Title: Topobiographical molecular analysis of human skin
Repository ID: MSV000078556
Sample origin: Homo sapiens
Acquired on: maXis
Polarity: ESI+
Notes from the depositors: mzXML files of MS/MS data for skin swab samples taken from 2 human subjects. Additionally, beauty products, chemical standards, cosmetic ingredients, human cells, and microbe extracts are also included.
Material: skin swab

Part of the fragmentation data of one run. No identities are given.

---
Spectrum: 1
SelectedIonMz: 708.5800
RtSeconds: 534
data:
  - [327.0834, 6]
  - [365.1360, 100]
  - [366.1400, 29]
  - [367.1414, 6]
  - [383.1401, 5]
  - [384.1337, 3]
  - [439.1999, 12]
  - [440.2128, 5]
  - [495.2599, 7]
  - [663.4603, 7]

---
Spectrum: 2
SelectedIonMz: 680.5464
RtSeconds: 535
data:
  - [327.0775, 10]
  - [337.1057, 47]
  - [338.1092, 12]
  - [365.1364, 100]
  - [366.1396, 38]
  - [367.1409, 9]
  - [383.1393, 12]
  - [439.2037, 18]
  - [663.4536, 35]
  - [664.4579, 15]

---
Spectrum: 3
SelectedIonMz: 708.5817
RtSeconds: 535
data:
  - [327.0741, 7]
  - [365.1363, 100]
  - [366.1400, 16]
  - [367.1419, 4]
  - [383.1407, 8]
  - [384.1491, 3]
  - [439.1999, 8]
  - [495.2654, 7]
  - [663.4517, 14]
  - [664.4476, 7]

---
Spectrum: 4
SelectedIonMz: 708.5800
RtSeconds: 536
data:
  - [327.0782, 5]
  - [365.1374, 100]
  - [366.1411, 27]
  - [367.1407, 7]
  - [383.1421, 9]
  - [439.2012, 11]
  - [440.2079, 4]
  - [495.2682, 6]
  - [663.4539, 17]
  - [664.4577, 8]

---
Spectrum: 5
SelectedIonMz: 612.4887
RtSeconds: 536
data:
  - [115.1090, 8]
  - [214.1539, 10]
  - [231.1920, 5]
  - [600.4324, 9]
  - [600.9303, 12]
  - [601.4312, 17]
  - [608.9459, 70]
  - [609.4480, 100]
  - [609.9495, 46]
  - [610.4481, 28]

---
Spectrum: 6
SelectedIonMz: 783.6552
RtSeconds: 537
data:
  - [115.1124, 15]
  - [117.0934, 11]
  - [173.1538, 16]
  - [231.1948, 9]
  - [365.1350, 100]
  - [366.1391, 24]
  - [780.5945, 61]
  - [781.0983, 84]
  - [781.5966, 33]
  - [782.0966, 20]

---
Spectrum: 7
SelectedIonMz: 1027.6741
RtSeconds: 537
data:
  - [128.9487, 8]
  - [129.9939, 8]
  - [201.8810, 10]
  - [243.1031, 7]
  - [365.1359, 100]
  - [366.1416, 44]
  - [496.2694, 9]
  - [612.4963, 9]
  - [685.4310, 16]
  - [686.4432, 12]

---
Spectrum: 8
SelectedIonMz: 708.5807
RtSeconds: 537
data:
  - [365.1362, 100]
  - [366.1389, 22]
  - [383.1400, 8]
  - [439.2054, 12]
  - [440.2131, 3]
  - [495.2703, 5]
  - [496.2622, 4]
  - [663.4519, 18]
  - [664.4557, 10]
  - [665.4554, 4]

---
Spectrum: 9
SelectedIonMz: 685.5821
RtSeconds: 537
data:
  - [157.1190, 91]
  - [337.1033, 77]
  - [365.1420, 70]
  - [367.1404, 82]
  - [552.3325, 70]
  - [553.3343, 73]
  - [612.4336, 73]
  - [677.5039, 82]
  - [683.0179, 77]
  - [683.5013, 100]

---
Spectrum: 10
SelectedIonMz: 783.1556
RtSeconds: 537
data:
  - [115.1109, 26]
  - [117.0909, 15]
  - [173.1536, 17]
  - [231.1921, 14]
  - [365.1362, 100]
  - [366.1390, 19]
  - [780.5925, 88]
  - [781.0945, 87]
  - [781.4168, 11]
  - [781.5942, 47]

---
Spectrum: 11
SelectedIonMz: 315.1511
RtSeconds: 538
data:
  - [105.0334, 25]
  - [106.0355, 8]
  - [107.0348, 7]
  - [149.0586, 100]
  - [150.0623, 14]
  - [177.0853, 11]
  - [177.1726, 7]
  - [247.0490, 7]
  - [281.1706, 9]
  - [297.1674, 8]

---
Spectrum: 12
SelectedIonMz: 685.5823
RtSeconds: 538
data:
  - [117.0896, 61]
  - [157.1226, 100]
  - [366.1414, 79]
  - [497.2698, 53]
  - [552.3137, 73]
  - [664.4630, 63]
  - [665.4631, 97]
  - [677.0139, 61]
  - [683.1963, 63]
  - [683.5078, 52]

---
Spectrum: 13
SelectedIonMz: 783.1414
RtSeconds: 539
data:
  - [117.0897, 15]
  - [173.1548, 16]
  - [175.1296, 10]
  - [231.1986, 9]
  - [365.1355, 37]
  - [367.1354, 8]
  - [779.5344, 11]
  - [780.5943, 100]
  - [781.0970, 65]
  - [781.5979, 34]

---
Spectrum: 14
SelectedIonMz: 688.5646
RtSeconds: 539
data:
  - [157.1232, 11]
  - [327.7726, 11]
  - [404.0146, 10]
  - [677.0042, 17]
  - [685.4358, 100]
  - [685.5126, 99]
  - [686.0250, 51]
  - [686.4392, 79]
  - [686.5087, 48]
  - [687.0164, 23]

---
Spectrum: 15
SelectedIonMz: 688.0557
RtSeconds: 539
data:
  - [157.1221, 11]
  - [365.1394, 9]
  - [677.4983, 11]
  - [677.9961, 10]
  - [685.4384, 100]
  - [685.5148, 58]
  - [685.8026, 9]
  - [686.0174, 83]
  - [686.4360, 89]
  - [686.5199, 35]

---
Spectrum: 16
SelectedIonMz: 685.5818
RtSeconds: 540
data:
  - [117.0909, 82]
  - [141.1162, 65]
  - [233.1765, 92]
  - [366.1389, 96]
  - [496.2664, 84]
  - [497.2693, 65]
  - [552.3274, 80]
  - [665.4593, 100]
  - [666.4568, 73]
  - [677.4977, 73]

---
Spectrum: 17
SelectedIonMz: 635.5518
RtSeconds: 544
data:
  - [115.0759, 30]
  - [115.1134, 52]
  - [117.0891, 49]
  - [173.1521, 40]
  - [174.1621, 36]
  - [626.9721, 76]
  - [627.4768, 89]
  - [627.9745, 100]
  - [629.4543, 56]
  - [629.9471, 38]

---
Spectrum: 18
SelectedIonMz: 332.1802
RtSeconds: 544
data:
  - [105.0345, 24]
  - [107.9673, 10]
  - [109.0954, 5]
  - [130.0754, 5]
  - [148.9280, 5]
  - [149.0602, 100]
  - [150.0644, 8]
  - [151.0643, 5]
  - [297.2016, 7]

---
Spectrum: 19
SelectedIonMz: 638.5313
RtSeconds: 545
data:
  - [173.1544, 15]
  - [214.1539, 11]
  - [626.9778, 20]
  - [627.4808, 37]
  - [627.9768, 15]
  - [629.4564, 12]
  - [629.9507, 10]
  - [635.4907, 89]
  - [635.9889, 100]
  - [636.4946, 48]

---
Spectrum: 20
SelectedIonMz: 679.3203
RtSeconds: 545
data:
  - [173.1494, 3]
  - [215.1660, 2]
  - [337.1049, 47]
  - [338.1070, 11]
  - [339.1079, 3]
  - [365.1364, 100]
  - [366.1401, 29]
  - [367.1397, 4]
  - [383.1429, 3]
  - [663.4426, 5]

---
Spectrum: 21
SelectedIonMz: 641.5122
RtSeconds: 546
data:
  - [173.1519, 15]
  - [330.2404, 8]
  - [629.4556, 9]
  - [629.9541, 15]
  - [630.4460, 9]
  - [637.9683, 85]
  - [638.4688, 100]
  - [638.9695, 51]
  - [639.4756, 25]
  - [639.9656, 20]

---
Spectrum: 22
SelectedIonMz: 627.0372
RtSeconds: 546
data:
  - [115.1121, 45]
  - [173.1522, 100]
  - [231.1931, 40]
  - [233.1784, 47]
  - [269.7211, 46]
  - [289.2371, 47]
  - [298.7386, 87]
  - [327.7594, 47]
  - [385.8145, 36]
  - [625.1266, 55]

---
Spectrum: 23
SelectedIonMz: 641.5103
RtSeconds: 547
data:
  - [115.1123, 9]
  - [173.1526, 9]
  - [272.1979, 10]
  - [629.4525, 10]
  - [630.4562, 8]
  - [637.9669, 93]
  - [638.4681, 100]
  - [638.9693, 50]
  - [639.4744, 26]
  - [639.9662, 8]

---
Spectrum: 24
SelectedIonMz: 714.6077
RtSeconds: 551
data:
  - [157.1227, 66]
  - [219.2122, 34]
  - [236.9268, 34]
  - [255.1707, 36]
  - [334.8617, 36]
  - [365.1354, 40]
  - [377.2159, 36]
  - [712.0163, 46]
  - [712.5444, 100]
  - [713.0441, 40]

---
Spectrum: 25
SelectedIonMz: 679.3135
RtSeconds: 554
data:
  - [116.1159, 1]
  - [327.0737, 1]
  - [337.1046, 43]
  - [338.1086, 11]
  - [338.1736, 1]
  - [339.1103, 3]
  - [365.1361, 100]
  - [366.1382, 26]
  - [367.1400, 3]
  - [664.4593, 2]

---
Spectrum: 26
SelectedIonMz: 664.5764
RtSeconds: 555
data:
  - [117.0870, 80]
  - [173.1532, 76]
  - [312.2951, 53]
  - [353.0910, 100]
  - [365.1383, 53]
  - [656.4966, 58]
  - [658.4758, 71]
  - [661.4525, 59]
  - [662.1690, 66]
  - [662.5067, 83]

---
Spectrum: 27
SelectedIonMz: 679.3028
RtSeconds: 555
data:
  - [269.7193, 2]
  - [283.2650, 1]
  - [314.1494, 1]
  - [337.1055, 43]
  - [338.1068, 13]
  - [339.1014, 2]
  - [356.7654, 1]
  - [365.1360, 100]
  - [366.1395, 19]
  - [367.1373, 2]

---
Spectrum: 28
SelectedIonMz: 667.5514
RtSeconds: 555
data:
  - [115.1109, 14]
  - [173.1544, 15]
  - [337.1060, 14]
  - [655.9946, 17]
  - [658.4734, 21]
  - [664.5106, 68]
  - [665.0096, 100]
  - [665.0784, 12]
  - [665.5112, 23]
  - [666.0118, 16]

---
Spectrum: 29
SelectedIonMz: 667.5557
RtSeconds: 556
data:
  - [173.1549, 20]
  - [174.1548, 12]
  - [175.1372, 10]
  - [231.1945, 11]
  - [656.9937, 15]
  - [658.9654, 13]
  - [664.5109, 100]
  - [665.0129, 70]
  - [665.5128, 41]
  - [666.0085, 13]

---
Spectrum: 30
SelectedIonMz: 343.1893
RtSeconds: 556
data:
  - [95.0841, 7]
  - [105.0340, 41]
  - [141.1164, 9]
  - [163.0760, 100]
  - [164.0802, 19]
  - [165.0782, 11]
  - [167.1358, 7]
  - [210.1188, 7]
  - [228.1715, 10]
  - [280.1982, 7]

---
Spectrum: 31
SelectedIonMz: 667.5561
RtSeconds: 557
data:
  - [117.0918, 14]
  - [173.1524, 20]
  - [175.1308, 7]
  - [655.9923, 16]
  - [656.4931, 18]
  - [656.9955, 10]
  - [664.5116, 100]
  - [665.0125, 99]
  - [665.5118, 54]
  - [666.0127, 31]

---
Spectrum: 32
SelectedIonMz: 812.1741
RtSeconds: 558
data:
  - [117.0910, 11]
  - [173.1504, 21]
  - [291.2184, 15]
  - [297.2840, 11]
  - [337.0970, 12]
  - [365.1386, 30]
  - [366.1335, 12]
  - [809.6107, 100]
  - [810.1166, 63]
  - [810.6180, 37]

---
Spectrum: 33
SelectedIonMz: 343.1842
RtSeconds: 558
data:
  - [105.0329, 50]
  - [106.0355, 7]
  - [163.0755, 100]
  - [164.0789, 17]
  - [165.0730, 7]
  - [181.1243, 6]
  - [191.1048, 6]
  - [207.2151, 7]
  - [327.2069, 5]
  - [341.2683, 5]

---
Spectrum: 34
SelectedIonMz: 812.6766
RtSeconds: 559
data:
  - [115.1108, 20]
  - [173.1550, 24]
  - [337.1064, 17]
  - [365.1364, 100]
  - [366.1409, 50]
  - [470.3159, 13]
  - [809.6144, 75]
  - [810.1108, 62]
  - [810.6177, 37]
  - [811.1140, 15]

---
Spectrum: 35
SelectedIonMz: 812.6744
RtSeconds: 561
data:
  - [173.1533, 11]
  - [214.1552, 4]
  - [233.1790, 4]
  - [259.9121, 4]
  - [365.1360, 15]
  - [366.1391, 6]
  - [809.6129, 73]
  - [810.1147, 100]
  - [810.6140, 63]
  - [811.1182, 15]

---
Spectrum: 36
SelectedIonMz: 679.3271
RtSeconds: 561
data:
  - [173.1505, 4]
  - [241.1967, 2]
  - [269.7149, 2]
  - [337.1045, 38]
  - [338.1073, 20]
  - [339.1090, 3]
  - [365.1361, 100]
  - [366.1379, 21]
  - [367.1418, 5]
  - [677.6297, 2]

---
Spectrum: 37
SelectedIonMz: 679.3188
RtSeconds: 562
data:
  - [243.1016, 3]
  - [244.1109, 1]
  - [255.2299, 2]
  - [337.1049, 52]
  - [338.1079, 11]
  - [339.1116, 1]
  - [365.1363, 100]
  - [366.1400, 19]
  - [367.1416, 3]
  - [607.3870, 1]

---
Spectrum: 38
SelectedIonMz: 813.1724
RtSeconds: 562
data:
  - [173.1530, 21]
  - [365.1328, 10]
  - [429.2832, 18]
  - [445.3062, 10]
  - [801.0845, 12]
  - [809.6113, 72]
  - [810.1194, 100]
  - [810.6140, 58]
  - [811.1214, 42]
  - [811.6147, 16]

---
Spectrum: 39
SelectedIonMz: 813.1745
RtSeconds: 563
data:
  - [117.0874, 18]
  - [173.1536, 42]
  - [175.1327, 17]
  - [365.1365, 99]
  - [366.1396, 18]
  - [809.6120, 68]
  - [810.1180, 100]
  - [810.6223, 82]
  - [811.1161, 47]
  - [811.5157, 17]

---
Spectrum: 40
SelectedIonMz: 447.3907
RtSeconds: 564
data:
  - [141.1631, 5]
  - [149.0236, 100]
  - [150.0266, 12]
  - [167.0337, 43]
  - [168.0371, 5]
  - [175.9468, 5]
  - [226.9522, 5]
  - [277.9218, 5]
  - [307.1920, 8]
  - [365.1364, 11]

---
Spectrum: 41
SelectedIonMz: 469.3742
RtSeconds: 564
data:
  - [134.0922, 61]
  - [226.9476, 64]
  - [250.9045, 64]
  - [259.0986, 68]
  - [329.1684, 58]
  - [365.1316, 68]
  - [410.1923, 100]
  - [437.2653, 64]
  - [467.2598, 64]

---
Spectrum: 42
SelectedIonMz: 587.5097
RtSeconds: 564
data:
  - [111.1190, 9]
  - [112.0859, 25]
  - [141.1134, 100]
  - [255.1677, 9]
  - [273.1837, 9]
  - [283.2581, 8]
  - [365.1340, 11]
  - [414.2612, 8]
  - [447.3463, 8]
  - [585.4325, 10]

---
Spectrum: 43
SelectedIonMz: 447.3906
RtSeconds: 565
data:
  - [121.0280, 6]
  - [141.1625, 8]
  - [149.0236, 100]
  - [150.0273, 19]
  - [167.0334, 41]
  - [168.0383, 7]
  - [294.9494, 5]
  - [307.1884, 6]
  - [365.1366, 27]
  - [405.3564, 8]

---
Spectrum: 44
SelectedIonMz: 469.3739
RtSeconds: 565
data:
  - [128.1057, 78]
  - [265.9634, 82]
  - [299.8021, 89]
  - [299.9433, 74]
  - [301.9713, 78]
  - [329.1766, 78]
  - [438.3472, 100]
  - [449.3547, 82]
  - [450.3920, 82]
  - [467.4535, 82]

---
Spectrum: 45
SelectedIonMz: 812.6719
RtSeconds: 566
data:
  - [115.1145, 10]
  - [116.1162, 10]
  - [173.1537, 23]
  - [231.1963, 11]
  - [233.1828, 9]
  - [365.1327, 25]
  - [809.6190, 100]
  - [810.1187, 88]
  - [810.6171, 68]
  - [811.1174, 26]

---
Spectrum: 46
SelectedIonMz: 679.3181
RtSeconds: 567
data:
  - [117.0909, 2]
  - [233.1717, 2]
  - [273.2955, 1]
  - [309.1897, 1]
  - [337.1057, 42]
  - [338.1086, 11]
  - [365.1364, 100]
  - [366.1386, 20]
  - [367.1443, 4]
  - [663.4481, 2]

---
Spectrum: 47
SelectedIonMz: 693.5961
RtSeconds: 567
data:
  - [117.0880, 45]
  - [134.1176, 35]
  - [283.2715, 35]
  - [298.7289, 35]
  - [351.1298, 35]
  - [353.0869, 55]
  - [365.1559, 39]
  - [381.1087, 100]
  - [685.5228, 68]
  - [691.6028, 39]

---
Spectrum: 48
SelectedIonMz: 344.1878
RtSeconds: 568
data:
  - [105.0337, 29]
  - [107.9662, 10]
  - [163.0762, 100]
  - [164.0800, 22]
  - [175.9547, 3]
  - [192.9451, 4]
  - [211.1631, 4]
  - [214.9823, 4]
  - [299.2445, 3]
  - [325.2176, 3]

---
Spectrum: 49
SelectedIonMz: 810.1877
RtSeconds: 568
data:
  - [101.0949, 26]
  - [115.1120, 51]
  - [173.1559, 100]
  - [233.1768, 38]
  - [239.2461, 26]
  - [365.1310, 27]
  - [365.1570, 45]
  - [803.5829, 28]
  - [807.7025, 34]
  - [808.6859, 32]

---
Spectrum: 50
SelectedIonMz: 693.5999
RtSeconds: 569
data:
  - [115.1132, 34]
  - [117.0897, 42]
  - [173.1526, 23]
  - [282.9503, 25]
  - [353.0828, 33]
  - [381.1135, 100]
  - [563.3702, 23]
  - [679.5024, 26]
  - [685.0163, 60]
  - [685.5159, 35]

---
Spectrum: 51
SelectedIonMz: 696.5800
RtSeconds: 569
data:
  - [173.1510, 10]
  - [365.1376, 11]
  - [381.1103, 20]
  - [685.0107, 18]
  - [686.0270, 15]
  - [687.9813, 14]
  - [693.5302, 100]
  - [694.0290, 84]
  - [694.5316, 37]
  - [695.0235, 18]

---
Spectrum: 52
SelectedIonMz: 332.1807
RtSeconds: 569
data:
  - [105.0337, 37]
  - [106.0334, 5]
  - [149.0595, 100]
  - [150.0645, 18]
  - [151.0659, 5]
  - [162.9038, 5]
  - [196.0144, 4]
  - [247.1647, 4]
  - [329.2789, 5]
  - [330.3115, 4]

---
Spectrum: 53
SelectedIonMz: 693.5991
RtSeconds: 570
data:
  - [115.1114, 65]
  - [117.0919, 47]
  - [173.1538, 100]
  - [231.1924, 26]
  - [327.7543, 29]
  - [353.0775, 27]
  - [685.0176, 38]
  - [685.5239, 56]
  - [686.0264, 30]
  - [687.4875, 33]

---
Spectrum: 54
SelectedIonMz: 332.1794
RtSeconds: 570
data:
  - [105.0333, 34]
  - [106.0367, 11]
  - [129.9959, 6]
  - [149.0602, 100]
  - [150.0627, 31]
  - [168.1137, 6]
  - [173.1283, 6]
  - [209.1193, 6]
  - [210.1213, 6]
  - [295.1826, 5]

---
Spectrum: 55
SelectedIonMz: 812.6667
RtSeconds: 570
data:
  - [115.1103, 10]
  - [173.1546, 11]
  - [233.1740, 14]
  - [291.2220, 11]
  - [365.1316, 11]
  - [487.3272, 10]
  - [809.6202, 71]
  - [810.1182, 100]
  - [810.6159, 40]
  - [811.1191, 12]

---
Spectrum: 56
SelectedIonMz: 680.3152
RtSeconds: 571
data:
  - [243.1004, 1]
  - [337.1054, 56]
  - [338.1083, 11]
  - [339.1141, 2]
  - [365.1357, 100]
  - [366.1395, 23]
  - [367.1405, 6]
  - [677.4420, 1]

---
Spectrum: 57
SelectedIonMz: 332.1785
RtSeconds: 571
data:
  - [105.0333, 30]
  - [106.0347, 2]
  - [149.0595, 100]
  - [150.0629, 18]
  - [151.0634, 3]
  - [181.9465, 3]
  - [197.9787, 4]
  - [246.0249, 3]

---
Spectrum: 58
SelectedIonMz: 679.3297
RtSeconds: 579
data:
  - [214.1554, 2]
  - [269.7150, 2]
  - [337.1040, 43]
  - [338.1076, 18]
  - [338.2542, 2]
  - [365.1360, 100]
  - [366.1389, 27]
  - [367.1458, 3]
  - [473.3914, 2]
  - [676.4817, 2]

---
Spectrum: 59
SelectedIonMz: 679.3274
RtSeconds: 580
data:
  - [173.1496, 2]
  - [270.7250, 2]
  - [327.0750, 3]
  - [334.9313, 2]
  - [337.1051, 47]
  - [338.1086, 12]
  - [365.1360, 100]
  - [365.1965, 3]
  - [366.1394, 24]
  - [367.1425, 4]

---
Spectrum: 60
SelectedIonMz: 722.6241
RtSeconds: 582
data:
  - [115.1118, 37]
  - [117.0938, 35]
  - [173.1537, 36]
  - [231.1956, 54]
  - [365.1370, 45]
  - [381.1129, 100]
  - [463.0232, 26]
  - [714.0278, 27]
  - [720.2173, 37]
  - [720.5450, 32]

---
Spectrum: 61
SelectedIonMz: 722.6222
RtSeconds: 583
data:
  - [117.0903, 70]
  - [173.1532, 100]
  - [175.1346, 61]
  - [381.1087, 91]
  - [714.0351, 86]
  - [717.0142, 77]
  - [720.2114, 64]
  - [720.4858, 73]
  - [720.5541, 63]
  - [720.8955, 79]

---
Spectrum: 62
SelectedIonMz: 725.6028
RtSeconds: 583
data:
  - [115.1127, 17]
  - [117.0891, 19]
  - [231.1919, 9]
  - [365.1331, 14]
  - [381.1081, 10]
  - [722.4789, 11]
  - [722.5513, 100]
  - [723.0510, 98]
  - [723.5543, 48]
  - [724.0469, 15]

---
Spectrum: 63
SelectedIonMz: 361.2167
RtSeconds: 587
data:
  - [92.8732, 1]
  - [105.0334, 22]
  - [106.0364, 2]
  - [107.9689, 3]
  - [163.0758, 100]
  - [164.0783, 10]
  - [165.0814, 4]
  - [199.1076, 1]
  - [226.9505, 2]
  - [319.1122, 1]

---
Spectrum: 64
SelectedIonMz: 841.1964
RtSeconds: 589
data:
  - [115.1099, 39]
  - [117.0906, 16]
  - [173.1544, 26]
  - [226.9522, 17]
  - [231.1950, 16]
  - [233.1726, 18]
  - [424.3272, 11]
  - [838.6359, 82]
  - [839.1366, 100]
  - [839.6403, 57]

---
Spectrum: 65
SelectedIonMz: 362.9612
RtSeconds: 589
data:
  - [105.0330, 58]
  - [123.9432, 7]
  - [151.0991, 6]
  - [158.9645, 8]
  - [163.0749, 100]
  - [164.0784, 24]
  - [165.0820, 8]
  - [226.9544, 13]
  - [243.1021, 7]
  - [315.3696, 7]

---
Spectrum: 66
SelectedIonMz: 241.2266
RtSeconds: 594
data:
  - [117.0893, 50]
  - [123.1176, 82]
  - [140.1493, 48]
  - [161.9713, 59]
  - [163.0757, 75]
  - [185.1222, 50]
  - [198.9529, 100]
  - [208.0774, 48]
  - [221.8815, 57]
  - [234.9601, 48]
